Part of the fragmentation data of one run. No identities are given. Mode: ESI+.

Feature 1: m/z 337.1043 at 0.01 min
276.906;32 | 290.898;20 | 294.917;89 | 295.921;17 | 296.915;16 | 308.907;40 | 312.929;100 | 313.930;23 | 314.927;21 | 337.105;33

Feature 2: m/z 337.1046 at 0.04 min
276.909;12 | 290.900;32 | 294.917;100 | 295.916;13 | 296.914;11 | 308.908;25 | 312.929;74 | 313.929;10 | 317.936;11 | 337.101;36

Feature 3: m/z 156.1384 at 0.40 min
78.995;15 | 97.008;21 | 103.996;10 | 124.974;11 | 125.002;16 | 133.978;67 | 134.942;11 | 142.985;100 | 143.982;11 | 152.953;13

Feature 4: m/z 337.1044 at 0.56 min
269.917;13 | 276.907;49 | 290.898;31 | 294.918;100 | 295.916;16 | 296.914;16 | 308.908;35 | 312.927;66 | 314.927;17 | 337.102;25

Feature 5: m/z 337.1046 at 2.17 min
276.908;28 | 290.899;21 | 294.919;100 | 296.915;17 | 299.908;13 | 308.910;26 | 312.929;73 | 313.925;16 | 317.933;15 | 337.105;43

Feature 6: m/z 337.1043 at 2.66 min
276.907;20 | 290.898;19 | 294.919;100 | 295.922;11 | 296.911;13 | 308.910;24 | 312.928;70 | 313.925;12 | 314.926;14 | 337.106;28

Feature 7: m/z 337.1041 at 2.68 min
276.907;24 | 290.896;27 | 294.918;100 | 295.917;13 | 296.915;11 | 308.904;20 | 312.929;79 | 313.930;13 | 331.214;14 | 337.108;29

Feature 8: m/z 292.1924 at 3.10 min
81.071;17 | 84.082;24 | 99.045;14 | 102.092;57 | 123.118;29 | 143.094;15 | 145.049;52 | 159.067;37 | 202.107;100 | 216.122;38

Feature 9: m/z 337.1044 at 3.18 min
202.106;15 | 276.907;32 | 290.897;17 | 294.917;100 | 296.914;13 | 299.905;12 | 308.908;32 | 312.927;67 | 313.929;17 | 337.106;19

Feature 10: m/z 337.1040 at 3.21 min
136.061;12 | 276.907;20 | 294.917;100 | 295.918;21 | 296.912;11 | 308.911;17 | 312.928;67 | 313.927;15 | 314.928;19 | 337.102;27

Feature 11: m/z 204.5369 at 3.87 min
92.050;55 | 93.058;18 | 108.044;100 | 140.014;23 | 158.994;19 | 161.049;18 | 172.088;20 | 174.984;71 | 184.969;28 | 198.018;33

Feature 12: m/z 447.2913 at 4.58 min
202.112;5 | 262.916;19 | 263.914;9 | 271.925;6 | 350.877;5 | 368.888;13 | 386.902;5 | 414.847;6 | 428.851;10 | 447.293;100

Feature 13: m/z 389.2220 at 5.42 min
300.901;7 | 318.903;5 | 336.910;7 | 338.890;5 | 346.902;6 | 354.930;4 | 359.873;5 | 364.915;6 | 370.877;5 | 389.220;100

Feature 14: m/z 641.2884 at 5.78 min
119.086;37 | 166.039;21 | 175.044;27 | 233.076;69 | 236.088;10 | 242.080;15 | 300.112;100 | 367.150;43 | 367.651;19 | 434.186;12

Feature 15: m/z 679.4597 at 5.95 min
184.075;20 | 292.898;5 | 679.460;100

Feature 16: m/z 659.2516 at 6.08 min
184.073;3 | 245.105;4 | 343.192;6 | 423.152;4 | 479.188;65 | 480.191;14 | 497.197;100 | 498.202;18 | 499.195;4

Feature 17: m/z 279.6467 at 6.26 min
104.107;53 | 125.000;25 | 131.001;23 | 136.931;29 | 154.942;39 | 172.953;28 | 184.074;100 | 190.964;25 | 198.968;27 | 216.978;27

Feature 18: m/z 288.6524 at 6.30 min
104.107;18 | 125.000;35 | 136.931;31 | 154.941;32 | 172.953;29 | 184.073;100 | 190.962;22 | 198.967;18 | 216.978;18 | 240.100;28

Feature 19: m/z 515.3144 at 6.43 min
86.097;9 | 104.107;69 | 146.982;17 | 184.073;7 | 313.274;27 | 459.249;100 | 460.252;14 | 478.330;17 | 485.777;6 | 515.314;9

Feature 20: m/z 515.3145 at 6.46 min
86.097;10 | 104.107;73 | 146.982;19 | 184.073;8 | 313.274;28 | 459.249;100 | 460.252;14 | 478.330;18 | 485.777;6 | 515.315;9

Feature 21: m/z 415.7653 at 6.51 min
104.108;33 | 167.043;19 | 184.074;100 | 216.979;22 | 228.980;17 | 240.098;18 | 331.217;21 | 335.189;64 | 336.195;17 | 353.200;64

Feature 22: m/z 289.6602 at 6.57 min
86.097;21 | 104.109;58 | 154.942;41 | 172.953;36 | 180.957;24 | 184.073;100 | 190.962;21 | 214.936;20 | 216.976;32 | 228.978;35

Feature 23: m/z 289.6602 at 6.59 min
104.106;46 | 136.932;33 | 154.942;28 | 172.952;30 | 180.955;25 | 184.071;100 | 188.923;24 | 190.963;36 | 214.940;22 | 256.002;38

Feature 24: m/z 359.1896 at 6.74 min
146.996;7 | 154.941;6 | 184.071;7 | 201.044;6 | 211.027;9 | 229.038;11 | 247.064;9 | 341.179;68 | 342.181;13 | 359.190;100

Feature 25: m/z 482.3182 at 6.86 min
244.085;3 | 283.263;100 | 284.268;24 | 285.274;4 | 339.291;5 | 341.305;37 | 342.307;8 | 482.315;4

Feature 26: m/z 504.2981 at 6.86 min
102.091;8 | 120.966;4 | 164.007;3 | 283.263;100 | 284.267;26 | 341.306;11 | 342.310;4 | 380.315;6 | 461.265;4 | 504.299;28

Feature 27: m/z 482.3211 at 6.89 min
283.263;100 | 284.267;20 | 285.275;4 | 339.288;4 | 341.306;38 | 342.309;11

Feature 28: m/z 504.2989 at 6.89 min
102.092;8 | 120.967;3 | 164.010;4 | 184.073;5 | 283.263;100 | 284.266;18 | 341.306;10 | 380.313;7 | 461.266;4 | 504.298;29

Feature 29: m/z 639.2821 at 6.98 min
184.073;100 | 228.979;8 | 316.995;11 | 341.303;10 | 391.030;8 | 459.223;7 | 477.230;33 | 478.227;7 | 495.239;26 | 639.280;69

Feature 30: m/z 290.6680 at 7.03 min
104.107;42 | 112.992;32 | 131.000;23 | 136.929;26 | 154.941;32 | 172.952;29 | 184.073;100 | 190.963;31 | 198.967;22 | 228.976;24

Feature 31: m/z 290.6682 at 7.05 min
104.107;50 | 112.991;22 | 124.998;23 | 131.001;20 | 136.930;24 | 154.942;31 | 184.074;100 | 210.967;25 | 216.979;19 | 228.979;37

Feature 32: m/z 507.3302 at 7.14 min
184.072;6 | 195.003;3 | 309.279;8 | 311.294;8 | 312.303;3 | 341.304;4 | 367.321;12 | 368.326;3 | 461.269;3 | 507.329;100

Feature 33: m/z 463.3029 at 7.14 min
104.107;3 | 125.002;4 | 184.071;7 | 294.315;32 | 295.317;4 | 312.328;8 | 337.165;3 | 419.256;3 | 461.234;3 | 463.303;100

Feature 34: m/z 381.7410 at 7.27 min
136.930;12 | 154.943;19 | 172.954;19 | 264.267;12 | 283.263;100 | 284.264;14 | 337.207;13 | 343.195;53 | 344.202;12 | 361.205;31

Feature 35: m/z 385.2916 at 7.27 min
86.096;10 | 163.016;14 | 283.263;100 | 284.263;23 | 311.189;10 | 324.326;27 | 329.200;9 | 337.204;27 | 355.215;10 | 385.293;84

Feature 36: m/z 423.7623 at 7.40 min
86.098;79 | 124.999;64 | 163.015;81 | 184.074;68 | 287.115;84 | 343.194;67 | 351.182;89 | 355.215;57 | 369.195;75 | 387.207;100

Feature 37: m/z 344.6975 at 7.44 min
86.095;17 | 124.999;15 | 163.015;15 | 184.074;24 | 211.062;14 | 217.074;12 | 229.074;57 | 247.083;100 | 283.263;89 | 284.267;20

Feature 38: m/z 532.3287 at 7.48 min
102.092;10 | 311.294;100 | 312.298;23 | 408.346;6 | 532.329;38

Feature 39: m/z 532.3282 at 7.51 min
102.091;13 | 311.295;100 | 312.298;23 | 408.345;7 | 532.329;31

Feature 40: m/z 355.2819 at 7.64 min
86.098;4 | 95.088;5 | 154.941;4 | 184.072;7 | 297.278;6 | 303.184;24 | 304.184;4 | 317.178;7 | 335.191;9 | 355.282;100

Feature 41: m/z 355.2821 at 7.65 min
125.001;2 | 184.075;5 | 264.267;6 | 285.174;4 | 297.281;7 | 303.184;16 | 304.190;3 | 317.182;6 | 335.191;6 | 355.283;100

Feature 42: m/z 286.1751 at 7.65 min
124.988;5 | 142.047;12 | 157.101;5 | 183.114;5 | 227.136;10 | 245.147;6 | 284.330;100

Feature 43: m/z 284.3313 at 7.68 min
284.330;100

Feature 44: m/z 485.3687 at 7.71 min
124.939;28 | 184.074;100 | 198.968;24 | 216.979;33 | 264.269;51 | 362.258;44 | 371.264;55 | 371.770;45 | 380.267;53 | 478.326;42

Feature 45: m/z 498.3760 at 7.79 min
198.968;15 | 216.980;22 | 258.040;16 | 264.268;36 | 362.259;58 | 362.762;23 | 371.265;100 | 371.767;46 | 380.270;28 | 380.769;15

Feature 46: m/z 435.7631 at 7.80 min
86.101;32 | 125.000;51 | 163.015;66 | 184.072;100 | 253.076;46 | 375.183;51 | 393.195;94 | 394.204;37 | 397.229;42 | 411.203;37

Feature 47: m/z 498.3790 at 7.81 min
184.074;21 | 198.968;21 | 216.980;25 | 258.042;20 | 264.270;45 | 362.259;60 | 362.760;31 | 371.266;100 | 371.767;58 | 380.270;48

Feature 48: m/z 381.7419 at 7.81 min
136.934;9 | 172.953;16 | 293.178;14 | 311.190;100 | 312.192;13 | 329.200;64 | 330.206;12 | 337.204;11 | 343.195;47 | 361.204;32

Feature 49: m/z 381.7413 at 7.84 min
172.950;7 | 190.962;6 | 293.179;15 | 311.191;100 | 312.190;13 | 329.201;57 | 330.202;13 | 343.194;35 | 361.208;15 | 362.210;6

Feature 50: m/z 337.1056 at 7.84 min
293.180;11 | 294.186;5 | 311.191;100 | 312.192;21 | 329.199;53 | 330.173;6 | 330.202;20 | 337.107;8

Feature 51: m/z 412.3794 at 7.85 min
216.978;3 | 264.268;3 | 311.295;100 | 312.298;19 | 331.216;5 | 341.180;4 | 362.260;3 | 367.196;4 | 371.266;7 | 412.380;15

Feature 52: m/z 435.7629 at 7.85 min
86.097;47 | 124.999;54 | 163.015;39 | 184.071;100 | 235.062;27 | 247.080;22 | 253.075;31 | 267.091;26 | 331.218;28 | 393.196;40

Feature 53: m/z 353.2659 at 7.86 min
86.097;17 | 124.998;18 | 184.073;100 | 185.076;9 | 233.068;5 | 264.269;69 | 265.270;15 | 296.333;7 | 311.193;7 | 353.264;6

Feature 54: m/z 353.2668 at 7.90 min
82.066;5 | 86.097;5 | 98.985;6 | 124.999;19 | 184.074;100 | 185.078;4 | 233.069;8 | 264.270;64 | 265.273;12

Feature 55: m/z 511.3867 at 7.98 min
184.072;11 | 198.968;16 | 216.977;11 | 264.268;32 | 362.260;63 | 362.761;24 | 371.265;100 | 371.767;51 | 380.271;42 | 380.772;16

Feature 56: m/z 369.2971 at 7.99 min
311.294;100 | 312.298;28 | 339.209;6 | 341.205;4 | 369.298;56

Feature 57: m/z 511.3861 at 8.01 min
198.968;12 | 216.977;12 | 258.042;15 | 264.267;24 | 362.260;46 | 362.761;25 | 371.265;100 | 371.767;38 | 380.271;29 | 380.771;15

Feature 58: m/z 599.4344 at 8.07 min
319.194;20 | 320.194;3 | 337.205;100 | 338.208;19 | 355.216;14 | 356.216;3 | 478.328;4 | 506.356;4

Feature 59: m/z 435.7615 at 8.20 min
104.107;42 | 125.000;69 | 163.014;58 | 184.073;100 | 214.250;25 | 225.040;26 | 231.055;26 | 279.091;27 | 351.181;23 | 357.171;43

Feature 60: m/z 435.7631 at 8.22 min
86.097;28 | 124.999;25 | 137.001;16 | 163.018;43 | 184.072;100 | 186.222;16 | 231.055;25 | 241.041;18 | 343.200;18 | 357.175;20

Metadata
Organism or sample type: Mus musculus
Instrument: impact
Preparation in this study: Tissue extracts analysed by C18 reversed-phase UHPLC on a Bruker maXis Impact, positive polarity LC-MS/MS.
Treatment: GBS colonization
Material: vagina
Method: C18 RP-UHPLC positive maXis Impact
Accession: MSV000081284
